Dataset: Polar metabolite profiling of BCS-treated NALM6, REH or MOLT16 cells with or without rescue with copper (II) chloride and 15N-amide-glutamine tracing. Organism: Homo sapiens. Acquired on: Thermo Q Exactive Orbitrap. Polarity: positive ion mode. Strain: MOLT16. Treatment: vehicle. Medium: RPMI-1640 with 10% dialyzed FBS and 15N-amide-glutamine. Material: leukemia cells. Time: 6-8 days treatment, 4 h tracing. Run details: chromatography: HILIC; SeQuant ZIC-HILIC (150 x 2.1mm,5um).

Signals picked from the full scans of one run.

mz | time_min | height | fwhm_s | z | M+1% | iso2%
171.149 | 0.40 | 2.6e6 | 12 | - | - | -
130.159 | 0.52 | 2.4e6 | 27 | - | - | -
171.149 | 0.57 | 2.7e6 | 15 | - | - | -
101.071 | 0.83 | 7.6e6 | 6 | - | - | -
112.087 | 0.83 | 6.7e6 | 6 | 1 | 6 | -
140.082 | 0.83 | 5.6e6 | 6 | 1 | 6 | -
97.076 | 0.83 | 4.5e6 | 6 | - | - | -
137.082 | 0.83 | 4.3e6 | 6 | 1 | 5 | 18
151.098 | 0.83 | 3.4e6 | 6 | 1 | 6 | 7
73.076 | 0.83 | 3.3e6 | 6 | - | - | -
154.098 | 0.83 | 3.3e6 | 6 | - | - | -
122.071 | 0.83 | 3.1e6 | 6 | 1 | 7 | -
110.071 | 0.83 | 2.8e6 | 6 | - | - | -
179.093 | 0.83 | 2.7e6 | 6 | - | - | -
155.093 | 0.83 | 2.4e6 | 6 | - | - | -
163.098 | 0.83 | 2.2e6 | 6 | 1 | 8 | -
193.109 | 0.83 | 2.1e6 | 6 | - | - | -
152.082 | 0.83 | 2.1e6 | 6 | - | - | -
138.066 | 0.83 | 2.0e6 | 6 | - | - | -
87.092 | 0.83 | 2.0e6 | 6 | - | - | -
156.077 | 0.83 | 2.0e6 | 6 | - | - | -
126.066 | 0.83 | 1.9e6 | 6 | - | - | -
167.093 | 0.83 | 1.9e6 | 6 | - | - | -
111.092 | 0.83 | 1.9e6 | 6 | - | - | -
170.093 | 0.83 | 1.9e6 | 6 | - | - | -
181.109 | 0.83 | 1.9e6 | 6 | - | - | -
169.109 | 0.83 | 1.8e6 | 6 | - | - | -
149.082 | 0.83 | 1.8e6 | 6 | - | - | -
125.071 | 0.83 | 1.7e6 | 6 | - | - | -
165.077 | 0.83 | 1.7e6 | 6 | - | - | -
166.098 | 0.83 | 1.7e6 | 6 | - | - | -
220.119 | 0.83 | 1.6e6 | 6 | - | - | -
194.104 | 0.83 | 1.6e6 | 6 | - | - | -
138.103 | 0.83 | 1.6e6 | 6 | - | - | -
168.113 | 0.83 | 1.6e6 | 6 | - | - | -
102.066 | 0.83 | 1.6e6 | 6 | - | - | -
165.114 | 0.83 | 1.6e6 | 6 | - | - | -
175.098 | 0.83 | 1.5e6 | 6 | - | - | -
208.119 | 0.83 | 1.4e6 | 6 | - | - | -
130.098 | 0.83 | 1.4e6 | 6 | - | - | -
128.082 | 0.83 | 1.4e6 | 6 | - | - | -
127.087 | 0.83 | 1.4e6 | 6 | - | - | -
123.067 | 0.83 | 1.4e6 | 6 | - | - | -
115.087 | 0.83 | 1.4e6 | 6 | - | - | -
113.071 | 0.83 | 1.4e6 | 6 | - | - | -
150.103 | 0.83 | 1.4e6 | 6 | - | - | -
141.077 | 0.83 | 1.4e6 | 6 | - | - | -
131.082 | 0.83 | 1.3e6 | 6 | - | - | -
129.102 | 0.83 | 1.3e6 | 6 | - | - | -
117.066 | 0.83 | 1.3e6 | 6 | - | - | -
191.093 | 0.83 | 1.3e6 | 6 | - | - | -
178.109 | 0.83 | 1.3e6 | 6 | - | - | -
206.104 | 0.83 | 1.3e6 | 6 | - | - | -
197.104 | 0.83 | 1.3e6 | 6 | - | - | -
145.097 | 0.83 | 1.2e6 | 6 | - | - | -
209.103 | 0.83 | 1.2e6 | 6 | - | - | -
195.088 | 0.83 | 1.2e6 | 6 | - | - | -
153.077 | 0.83 | 1.1e6 | 6 | - | - | -
190.109 | 0.83 | 1.1e6 | 6 | - | - | -
139.098 | 0.83 | 1.1e6 | 6 | - | - | -
142.098 | 0.83 | 1.1e6 | 6 | - | - | -
99.055 | 0.83 | 1.1e6 | 6 | - | - | -
171.149 | 0.88 | 2.6e6 | 9 | - | - | -
124.087 | 0.95 | 3.9e7 | 49 | - | - | -
125.091 | 1.03 | 2.3e6 | 14 | - | - | -
171.149 | 1.33 | 2.6e6 | 20 | - | - | -
904.587 | 1.68 | 5.5e6 | 16 | 1 | 52 | 26
627.531 | 1.68 | 2.0e6 | 16 | 1 | 48 | 18
838.552 | 1.68 | 1.9e6 | 13 | 1 | 52 | -
812.541 | 1.68 | 1.5e6 | 13 | 1 | 60 | -
836.537 | 1.68 | 1.2e6 | 15 | 1 | 53 | -
840.566 | 1.68 | 1.1e6 | 16 | 1 | 48 | 23
887.559 | 1.68 | 1.1e6 | 16 | 1 | 59 | -
790.555 | 1.71 | 2.3e6 | 18 | 1 | 49 | 44
902.391 | 1.71 | 1.6e6 | 13 | 1 | 64 | 20
814.556 | 1.71 | 1.1e6 | 15 | 1 | 41 | -
724.522 | 1.76 | 4.7e6 | 39 | 1 | 48 | 17
750.534 | 1.76 | 3.0e6 | 34 | 1 | 46 | -
84.508 | 1.76 | 2.4e6 | 9 | - | - | -
674.281 | 1.76 | 1.5e6 | 12 | 1 | 38 | -
766.531 | 1.76 | 1.2e6 | 28 | 1 | 46 | -
782.564 | 1.78 | 1.8e7 | 26 | 1 | 50 | -
786.595 | 1.78 | 1.7e7 | 28 | 1 | 48 | -
810.596 | 1.78 | 1.7e7 | 25 | 1 | 49 | 24
808.581 | 1.78 | 1.3e7 | 23 | 1 | 49 | -
391.283 | 1.78 | 1.2e7 | 20 | 1 | 27 | -
794.600 | 1.78 | 1.0e7 | 25 | 1 | 54 | -
796.616 | 1.78 | 9.3e6 | 31 | 1 | 54 | -
784.578 | 1.78 | 7.5e6 | 28 | 1 | 42 | -
768.547 | 1.78 | 6.6e6 | 50 | 1 | 51 | -
752.551 | 1.78 | 4.6e6 | 51 | 1 | 47 | 25
806.565 | 1.78 | 4.0e6 | 23 | 1 | 50 | -
746.567 | 1.78 | 4.0e6 | 36 | 1 | 48 | 20
766.568 | 1.78 | 3.8e6 | 26 | 1 | 49 | -
834.598 | 1.78 | 3.3e6 | 23 | 1 | 63 | -
836.607 | 1.78 | 3.1e6 | 25 | 1 | 47 | -
820.618 | 1.78 | 2.7e6 | 20 | 1 | 52 | -
832.582 | 1.78 | 2.6e6 | 20 | 1 | 48 | -
748.520 | 1.78 | 1.9e6 | 28 | 1 | 48 | -
818.602 | 1.78 | 1.4e6 | 23 | 1 | 56 | -
794.564 | 1.78 | 1.3e6 | 23 | 1 | 43 | -
772.578 | 1.78 | 1.3e6 | 29 | 1 | 49 | -
776.552 | 1.78 | 1.3e6 | 35 | 1 | 50 | -
796.579 | 1.78 | 1.2e6 | 28 | 1 | 47 | 29
780.583 | 1.78 | 1.2e6 | 51 | 1 | 47 | -
830.566 | 1.78 | 1.1e6 | 17 | - | - | -
149.023 | 1.81 | 5.0e6 | 26 | 1 | 11 | -
73.076 | 1.81 | 1.3e6 | 6 | - | - | -
97.076 | 1.81 | 1.1e6 | 6 | - | - | -
768.583 | 1.83 | 1.8e7 | 29 | 1 | 47 | 21
758.563 | 1.83 | 1.1e7 | 28 | 1 | 49 | -
788.610 | 1.83 | 1.1e7 | 42 | 1 | 45 | 13
718.570 | 1.83 | 9.3e6 | 31 | 1 | 45 | -
746.603 | 1.83 | 6.3e6 | 31 | 1 | 47 | 15
792.585 | 1.83 | 4.1e6 | 25 | 1 | 60 | -
744.588 | 1.83 | 1.9e6 | 31 | 1 | 48 | -
822.633 | 1.83 | 1.6e6 | 28 | - | - | -
778.568 | 1.83 | 1.4e6 | 51 | 1 | 56 | -
756.546 | 1.83 | 1.2e6 | 23 | 1 | 40 | -
760.578 | 1.85 | 6.4e7 | 31 | 1 | 46 | 13
732.551 | 1.85 | 2.6e7 | 31 | 1 | 44 | -
734.565 | 1.85 | 9.3e6 | 38 | 1 | 39 | 10
393.285 | 1.85 | 7.3e6 | 20 | 1 | 21 | 4
338.341 | 1.85 | 6.9e6 | 22 | 1 | 22 | 3
376.258 | 1.85 | 3.5e6 | 22 | - | - | -
720.585 | 1.85 | 3.3e6 | 36 | 1 | 44 | 11
706.534 | 1.85 | 2.7e6 | 26 | 1 | 49 | 14
774.594 | 1.85 | 2.1e6 | 32 | 1 | 48 | -
680.517 | 1.85 | 2.0e6 | 25 | 1 | 39 | 15
798.626 | 1.85 | 1.6e6 | 31 | 1 | 28 | -
730.535 | 1.85 | 1.5e6 | 31 | 1 | 44 | -
780.547 | 1.85 | 1.4e6 | 25 | - | - | -
838.622 | 1.85 | 1.4e6 | 26 | - | - | -
84.620 | 1.85 | 1.3e6 | 31 | - | - | -
724.548 | 1.85 | 1.3e6 | 13 | - | - | -
81.394 | 1.85 | 1.2e6 | 31 | - | - | -
772.614 | 1.85 | 1.1e6 | 32 | 1 | 52 | -
728.519 | 1.85 | 1.1e6 | 19 | 1 | 50 | -
703.570 | 1.93 | 6.5e6 | 47 | 1 | 43 | -
442.036 | 1.93 | 5.4e6 | 17 | 1 | 18 | 7
311.184 | 1.93 | 3.8e6 | 15 | 1 | 18 | -
239.127 | 1.93 | 2.2e6 | 20 | 1 | 16 | -
474.009 | 1.93 | 2.1e6 | 26 | 1 | 22 | 14
343.152 | 1.93 | 1.9e6 | 22 | 1 | 19 | -
701.554 | 1.93 | 1.3e6 | 29 | 1 | 39 | -
163.076 | 1.95 | 5.5e6 | 28 | 1 | 12 | -
470.068 | 1.95 | 1.3e6 | 22 | - | - | -
434.311 | 1.95 | 1.2e6 | 19 | 1 | 33 | -
336.325 | 1.95 | 1.1e6 | 25 | - | - | -
149.060 | 1.98 | 2.0e7 | 25 | 1 | 11 | -
315.122 | 1.98 | 6.2e6 | 26 | 1 | 20 | 2
332.148 | 1.98 | 5.1e6 | 26 | 1 | 23 | -
360.179 | 1.98 | 1.7e6 | 28 | 1 | 26 | -
118.065 | 2.02 | 1.1e6 | 31 | - | - | -
524.372 | 2.05 | 2.8e6 | 23 | 1 | 28 | -
335.105 | 2.07 | 2.1e6 | 18 | 1 | 18 | -
228.195 | 2.10 | 3.4e6 | 41 | 1 | 13 | -
160.043 | 2.10 | 1.9e6 | 15 | - | - | -
496.340 | 2.10 | 1.7e6 | 20 | 1 | 29 | -
176.071 | 2.10 | 1.1e6 | 15 | - | - | -
124.087 | 2.17 | 3.4e7 | 75 | - | - | -
226.180 | 2.19 | 5.8e6 | 20 | 1 | 13 | -
244.190 | 2.19 | 3.3e6 | 20 | 1 | 15 | -
459.067 | 2.24 | 2.7e6 | 15 | 1 | 21 | 8
348.063 | 2.27 | 2.9e6 | 23 | 1 | 15 | -
238.082 | 2.41 | 7.1e6 | 10 | 1 | 12 | -
239.148 | 2.41 | 1.7e6 | 10 | - | - | -
325.102 | 2.41 | 1.2e6 | 15 | 1 | 20 | -
137.071 | 2.44 | 4.0e6 | 13 | 1 | 8 | -
192.160 | 2.44 | 3.2e6 | 10 | 1 | 8 | -
239.066 | 2.46 | 1.7e8 | 6 | 1 | 11 | 1
195.077 | 2.46 | 1.2e7 | 6 | 1 | 9 | -
149.071 | 2.46 | 8.5e6 | 19 | 1 | 9 | -
133.076 | 2.46 | 3.6e6 | 6 | - | - | -
177.066 | 2.46 | 2.0e6 | 6 | - | - | -
84.509 | 2.46 | 1.8e6 | 38 | - | - | -
240.063 | 2.46 | 1.2e6 | 4 | - | - | -
446.992 | 2.46 | 1.1e6 | 7 | 1 | 23 | -
195.123 | 2.49 | 2.4e6 | 18 | - | - | -
121.076 | 2.54 | 2.2e6 | 18 | 1 | 12 | -
114.091 | 2.54 | 1.1e6 | 34 | - | - | -
167.082 | 2.56 | 3.9e7 | 19 | 1 | 8 | 1
170.045 | 2.71 | 1.4e6 | 27 | - | - | -
366.074 | 2.71 | 1.3e6 | 28 | 1 | 20 | -
351.081 | 2.71 | 1.2e6 | 27 | 1 | 20 | -
323.086 | 2.76 | 1.3e6 | 30 | 1 | 16 | -
212.056 | 2.83 | 1.2e6 | 22 | 1 | 12 | -
155.082 | 2.90 | 5.9e6 | 7 | 1 | 8 | -
227.066 | 2.90 | 1.2e6 | 22 | 1 | 14 | -
102.055 | 2.93 | 1.6e6 | 18 | - | - | -
256.092 | 2.95 | 1.2e6 | 18 | 1 | 12 | -
123.055 | 2.98 | 2.0e6 | 15 | 1 | 7 | -
417.020 | 2.98 | 1.1e6 | 22 | 1 | 19 | 10
144.982 | 3.00 | 1.3e6 | 38 | - | - | -
192.087 | 3.13 | 5.3e6 | 15 | 1 | 8 | 3
101.071 | 3.13 | 5.1e6 | 6 | - | - | -
112.087 | 3.13 | 3.0e6 | 6 | - | - | -
97.076 | 3.13 | 2.5e6 | 6 | - | - | -
73.076 | 3.13 | 2.5e6 | 6 | - | - | -
140.082 | 3.13 | 2.1e6 | 7 | - | - | -
137.082 | 3.13 | 1.5e6 | 7 | - | - | -
166.098 | 3.13 | 1.5e6 | 44 | - | - | -
110.071 | 3.13 | 1.4e6 | 6 | - | - | -
122.071 | 3.13 | 1.2e6 | 9 | - | - | -
154.098 | 3.13 | 1.1e6 | 7 | - | - | -
313.102 | 3.15 | 3.3e6 | 21 | 1 | 12 | -
185.092 | 3.42 | 2.0e7 | 25 | 1 | 9 | -
290.086 | 3.45 | 4.0e6 | 20 | 1 | 12 | 3
170.081 | 3.47 | 1.5e6 | 16 | 1 | 11 | -
113.071 | 3.57 | 1.9e7 | 19 | 1 | 5 | -
878.873 | 3.57 | 2.8e6 | 19 | 1 | 38 | -
466.907 | 3.59 | 3.0e6 | 26 | 1 | 15 | 21
95.060 | 3.59 | 1.9e6 | 20 | - | - | -
131.034 | 3.59 | 1.3e6 | 16 | - | - | -
873.917 | 3.62 | 2.8e6 | 26 | 1 | 38 | 32
450.933 | 3.64 | 9.7e6 | 28 | 1 | 17 | 13
477.950 | 3.66 | 5.4e6 | 64 | 1 | 18 | 17
168.066 | 3.69 | 1.4e6 | 19 | 1 | 11 | -
343.112 | 3.71 | 6.4e6 | 36 | - | - | -
140.082 | 3.76 | 3.8e6 | 6 | - | - | -
137.082 | 3.76 | 3.6e6 | 6 | - | - | -
112.087 | 3.76 | 2.8e6 | 6 | - | - | -
136.087 | 3.76 | 2.5e6 | 6 | - | - | -
151.098 | 3.76 | 2.5e6 | 6 | - | - | -
122.071 | 3.76 | 2.2e6 | 6 | - | - | -
154.098 | 3.76 | 2.2e6 | 7 | - | - | -
179.093 | 3.76 | 2.2e6 | 6 | - | - | -
163.098 | 3.76 | 1.9e6 | 6 | - | - | -
101.071 | 3.76 | 1.9e6 | 6 | - | - | -
193.109 | 3.76 | 1.6e6 | 9 | - | - | -
126.066 | 3.76 | 1.5e6 | 6 | - | - | -
125.071 | 3.76 | 1.5e6 | 13 | - | - | -
155.093 | 3.76 | 1.5e6 | 6 | - | - | -
149.082 | 3.76 | 1.5e6 | 6 | - | - | -
123.067 | 3.76 | 1.5e6 | 10 | - | - | -
175.098 | 3.76 | 1.5e6 | 7 | - | - | -
165.114 | 3.76 | 1.4e6 | 6 | - | - | -
181.109 | 3.76 | 1.4e6 | 7 | - | - | -
138.066 | 3.76 | 1.4e6 | 6 | - | - | -
194.104 | 3.76 | 1.4e6 | 9 | - | - | -
165.077 | 3.76 | 1.3e6 | 9 | - | - | -
127.087 | 3.76 | 1.3e6 | 22 | - | - | -
167.093 | 3.76 | 1.3e6 | 6 | - | - | -
110.071 | 3.76 | 1.3e6 | 6 | - | - | -
208.119 | 3.76 | 1.2e6 | 10 | - | - | -
156.077 | 3.76 | 1.2e6 | 6 | - | - | -
170.093 | 3.76 | 1.2e6 | 9 | - | - | -
152.082 | 3.76 | 1.2e6 | 6 | - | - | -
169.109 | 3.76 | 1.2e6 | 7 | - | - | -
168.113 | 3.76 | 1.2e6 | 9 | - | - | -
191.093 | 3.76 | 1.2e6 | 10 | - | - | -
202.109 | 3.76 | 1.1e6 | 10 | - | - | -
150.103 | 3.76 | 1.1e6 | 7 | - | - | -
138.103 | 3.76 | 1.1e6 | 6 | - | - | -
209.103 | 3.76 | 1.1e6 | 9 | - | - | -
190.109 | 3.76 | 1.1e6 | 6 | - | - | -
212.095 | 3.78 | 2.2e6 | 113 | 1 | 21 | -
213.087 | 3.83 | 1.6e6 | 64 | - | - | -
172.061 | 3.90 | 2.7e6 | 25 | 1 | 7 | -
215.102 | 3.90 | 1.6e6 | 41 | - | - | -
284.069 | 3.93 | 3.4e6 | 12 | 1 | 9 | 4
180.087 | 3.95 | 1.1e7 | 32 | - | - | -
301.102 | 4.07 | 2.7e6 | 25 | - | - | -
445.977 | 4.15 | 1.3e8 | 67 | 1 | 18 | 13
257.076 | 4.15 | 4.0e7 | 59 | 1 | 11 | -
410.939 | 4.15 | 2.4e6 | 67 | - | - | -
841.943 | 4.15 | 1.5e6 | 55 | - | - | -
162.076 | 4.15 | 1.2e6 | 16 | - | - | -
136.062 | 4.17 | 7.9e6 | 19 | 1 | 5 | 9
124.087 | 4.22 | 2.2e7 | 6 | - | - | -
143.082 | 4.22 | 8.1e6 | 25 | - | - | -
123.079 | 4.27 | 8.5e6 | 10 | - | - | -
140.082 | 4.27 | 7.4e6 | 6 | - | - | -
179.093 | 4.27 | 5.9e6 | 7 | - | - | -
163.098 | 4.27 | 5.0e6 | 7 | - | - | -
149.082 | 4.27 | 4.8e6 | 7 | - | - | -
99.055 | 4.27 | 4.1e6 | 6 | - | - | -
167.093 | 4.27 | 3.0e6 | 6 | - | - | -
137.082 | 4.27 | 2.3e6 | 6 | - | - | -
178.109 | 4.27 | 1.9e6 | 7 | - | - | -
156.077 | 4.27 | 1.4e6 | 6 | - | - | -
202.109 | 4.27 | 1.2e6 | 6 | - | - | -
117.085 | 4.29 | 1.4e6 | 9 | - | - | -
284.069 | 4.34 | 1.1e6 | 22 | - | - | -
89.997 | 4.44 | 1.5e6 | 17 | - | - | -
124.087 | 4.46 | 1.0e7 | 6 | - | - | -
117.085 | 4.46 | 4.1e6 | 7 | 1 | 4 | -
117.085 | 4.53 | 3.2e6 | 12 | - | - | -
289.054 | 4.58 | 1.4e7 | 22 | 1 | 12 | 3
284.069 | 4.63 | 2.1e6 | 6 | 1 | 13 | -
192.087 | 4.65 | 1.3e6 | 32 | 1 | 11 | -
120.066 | 4.65 | 1.1e6 | 15 | - | - | -
124.087 | 4.70 | 2.0e8 | 4 | - | - | -
179.093 | 4.70 | 1.8e6 | 9 | - | - | -
140.082 | 4.70 | 1.4e6 | 6 | - | - | -
163.098 | 4.70 | 1.1e6 | 7 | - | - | -
148.061 | 4.73 | 4.6e6 | 16 | - | - | -
89.997 | 4.73 | 1.6e6 | 15 | - | - | -
113.071 | 4.73 | 1.2e6 | 17 | - | - | -
112.087 | 4.73 | 1.2e6 | 7 | - | - | -
73.076 | 4.73 | 1.0e6 | 9 | - | - | -
814.930 | 4.75 | 5.4e6 | 90 | 1 | 37 | 23
201.087 | 4.75 | 1.2e6 | 38 | - | - | -
166.086 | 4.85 | 1.5e7 | 19 | 1 | 10 | -
120.081 | 4.85 | 7.3e6 | 22 | 1 | 8 | -
220.118 | 4.85 | 3.0e6 | 64 | - | - | -
175.110 | 4.85 | 2.0e6 | 23 | - | - | -
176.114 | 4.87 | 2.5e7 | 17 | - | - | -
129.105 | 4.87 | 1.7e7 | 17 | - | - | -
148.061 | 4.87 | 5.3e6 | 35 | 1 | 6 | -
128.101 | 4.87 | 1.2e6 | 23 | - | - | -
124.087 | 4.99 | 4.0e8 | 6 | - | - | -
81.045 | 4.99 | 9.4e6 | 6 | - | - | -
123.079 | 4.99 | 8.9e6 | 10 | - | - | -
140.082 | 4.99 | 6.1e6 | 6 | - | - | -
83.060 | 4.99 | 4.5e6 | 6 | - | - | -
99.055 | 4.99 | 3.8e6 | 9 | - | - | -
167.093 | 4.99 | 3.0e6 | 7 | - | - | -
137.082 | 4.99 | 2.0e6 | 7 | - | - | -
202.109 | 4.99 | 1.3e6 | 6 | - | - | -
129.105 | 5.02 | 1.1e7 | 7 | - | - | -
813.972 | 5.07 | 1.1e6 | 39 | - | - | -
811.972 | 5.09 | 1.0e7 | 39 | - | - | -
89.997 | 5.09 | 2.1e6 | 36 | - | - | -
124.087 | 5.14 | 3.1e8 | 6 | - | - | -
123.079 | 5.14 | 7.0e6 | 7 | - | - | -
81.045 | 5.14 | 6.8e6 | 6 | - | - | -
140.082 | 5.14 | 4.6e6 | 6 | - | - | -
179.093 | 5.14 | 3.6e6 | 7 | - | - | -
83.060 | 5.14 | 3.2e6 | 4 | - | - | -
137.082 | 5.14 | 1.3e6 | 7 | - | - | -
173.092 | 5.16 | 9.1e6 | 10 | - | - | -
202.071 | 5.19 | 1.7e6 | 28 | - | - | -
157.061 | 5.19 | 1.2e6 | 43 | - | - | -
413.993 | 5.26 | 3.0e6 | 32 | - | - | -
86.096 | 5.26 | 2.6e6 | 9 | - | - | -
88.076 | 5.28 | 1.2e6 | 12 | - | - | -
139.119 | 5.31 | 1.2e7 | 16 | - | - | -
129.105 | 5.31 | 2.4e6 | 7 | - | - | -
111.055 | 5.31 | 1.7e6 | 12 | 1 | 7 | -
129.066 | 5.31 | 1.4e6 | 14 | 1 | 8 | -
112.087 | 5.33 | 1.1e6 | 6 | - | - | -
73.076 | 5.33 | 1.1e6 | 6 | - | - | -
124.087 | 5.35 | 4.6e8 | 7 | - | - | -
140.082 | 5.35 | 6.1e6 | 7 | - | - | -
149.082 | 5.35 | 1.7e6 | 6 | - | - | -
179.093 | 5.38 | 6.3e6 | 7 | - | - | -
123.079 | 5.38 | 6.1e6 | 9 | - | - | -
163.098 | 5.38 | 4.7e6 | 7 | - | - | -
167.093 | 5.38 | 3.2e6 | 7 | - | - | -
153.077 | 5.38 | 2.5e6 | 7 | - | - | -
178.109 | 5.38 | 2.3e6 | 7 | - | - | -
202.109 | 5.38 | 1.4e6 | 7 | - | - | -
125.082 | 5.38 | 1.3e6 | 6 | - | - | -
81.045 | 5.43 | 7.3e6 | 9 | - | - | -
99.055 | 5.43 | 3.0e6 | 7 | - | - | -
284.069 | 5.43 | 1.4e6 | 7 | - | - | -
86.096 | 5.45 | 4.3e6 | 6 | - | - | -
92.110 | 5.45 | 1.9e6 | 16 | - | - | -
414.004 | 5.48 | 2.7e8 | 29 | 1 | 18 | 8
132.102 | 5.48 | 2.0e7 | 30 | - | - | -
811.972 | 5.48 | 1.1e7 | 27 | 1 | 32 | -
378.967 | 5.48 | 3.6e6 | 27 | - | - | -
192.087 | 5.52 | 8.7e6 | 35 | 1 | 8 | -
148.061 | 5.52 | 2.9e6 | 26 | - | - | -
414.034 | 5.52 | 1.3e6 | 29 | - | - | -
809.974 | 5.55 | 4.9e7 | 29 | 1 | 37 | -
89.997 | 5.55 | 2.4e6 | 29 | - | - | -
239.066 | 5.55 | 1.6e6 | 6 | - | - | -
92.110 | 5.55 | 1.4e6 | 9 | - | - | -
413.982 | 5.62 | 2.3e6 | 27 | - | - | -
813.972 | 5.62 | 1.2e6 | 27 | - | - | -
127.062 | 5.67 | 1.1e6 | 26 | - | - | -
92.110 | 5.72 | 2.2e6 | 6 | - | - | -
144.982 | 5.74 | 1.7e6 | 27 | - | - | -
158.045 | 5.74 | 1.1e6 | 20 | 1 | 6 | -
415.097 | 5.81 | 6.9e6 | 17 | 1 | 19 | 3
301.048 | 5.84 | 4.4e6 | 25 | 1 | 11 | 4
438.059 | 5.84 | 1.3e6 | 68 | 1 | 19 | -
86.096 | 5.86 | 9.9e6 | 22 | 1 | 6 | -
132.102 | 5.89 | 3.6e7 | 13 | 1 | 0 | 1
139.119 | 5.89 | 2.1e7 | 13 | 1 | 0 | -
92.110 | 5.89 | 4.6e6 | 19 | - | - | -
133.105 | 5.89 | 2.8e6 | 22 | 1 | 3 | -
364.988 | 5.89 | 2.7e6 | 48 | 1 | 14 | 9
245.065 | 5.89 | 1.3e6 | 35 | 1 | 11 | -
351.009 | 5.89 | 1.3e6 | 48 | - | - | -
263.075 | 5.91 | 2.1e6 | 41 | 1 | 11 | -
168.012 | 5.93 | 1.7e6 | 68 | - | - | -
253.081 | 5.98 | 1.2e6 | 22 | 1 | 16 | -
156.072 | 6.01 | 3.6e6 | 6 | - | - | -
133.032 | 6.05 | 1.7e6 | 6 | - | - | -
337.030 | 6.13 | 2.4e6 | 64 | - | - | -
102.055 | 6.22 | 1.4e7 | 12 | - | - | -
188.071 | 6.22 | 4.0e6 | 23 | 1 | 11 | -
171.149 | 6.22 | 2.7e6 | 206 | - | - | -
203.103 | 6.27 | 4.2e6 | 22 | 1 | 9 | 66
160.061 | 6.27 | 1.3e6 | 33 | - | - | -
156.072 | 6.30 | 2.8e7 | 23 | 1 | 0 | 4
150.059 | 6.30 | 1.4e7 | 23 | 1 | 6 | 5
